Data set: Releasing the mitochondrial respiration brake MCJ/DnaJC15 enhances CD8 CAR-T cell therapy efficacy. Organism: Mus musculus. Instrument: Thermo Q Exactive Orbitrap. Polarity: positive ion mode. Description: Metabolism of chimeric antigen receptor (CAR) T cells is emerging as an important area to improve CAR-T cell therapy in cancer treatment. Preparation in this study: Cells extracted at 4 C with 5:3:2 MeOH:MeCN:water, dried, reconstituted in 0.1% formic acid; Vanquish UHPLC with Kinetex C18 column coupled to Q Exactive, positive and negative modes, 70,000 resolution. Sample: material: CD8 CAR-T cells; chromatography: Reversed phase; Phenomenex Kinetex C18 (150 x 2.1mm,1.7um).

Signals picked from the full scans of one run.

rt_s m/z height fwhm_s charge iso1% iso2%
3 90.009 4.6e5 30 - - -
5 74.033 3.6e4 10 - - -
5 90.507 6.3e5 4 - - -
5 70.013 9.3e5 6 - - -
6 115.964 1.8e5 31 - - -
9 112.520 5.1e4 21 - - -
10 90.507 6.8e5 8 - - -
10 91.028 1.8e5 6 - - -
11 119.030 4.0e4 7 - - -
11 331.598 3.7e4 14 - - -
13 202.078 8.0e5 3 - - -
13 282.910 1.0e5 24 - - -
13 259.894 3.9e4 24 - - -
14 165.983 4.0e4 24 - - -
15 292.376 3.7e4 12 - - -
15 90.507 6.6e5 11 - - -
16 108.518 3.7e4 30 - - -
16 149.956 1.2e5 22 - - -
17 99.014 3.7e5 18 - - -
17 275.889 5.1e4 22 - - -
17 101.012 5.0e4 4 - - -
17 202.078 8.7e5 11 - - -
17 102.013 9.2e4 18 - - -
17 236.939 1.3e5 26 - - -
17 241.884 6.8e4 24 - - -
18 91.028 2.0e5 11 - - -
19 225.912 3.9e4 24 - - -
20 102.536 1.1e5 16 - - -
20 303.884 9.1e4 22 - - -
22 156.966 1.5e5 26 - - -
23 148.977 1.7e5 27 - - -
23 159.965 8.7e4 25 - - -
23 83.039 5.0e4 4 - - -
24 82.537 1.0e6 32 - - -
24 128.951 5.7e4 26 - - -
24 204.089 3.7e4 5 - - -
25 99.014 3.6e5 4 - - -
25 186.956 8.9e5 22 - - -
25 158.005 4.2e4 2 - - -
26 90.507 6.0e5 5 - - -
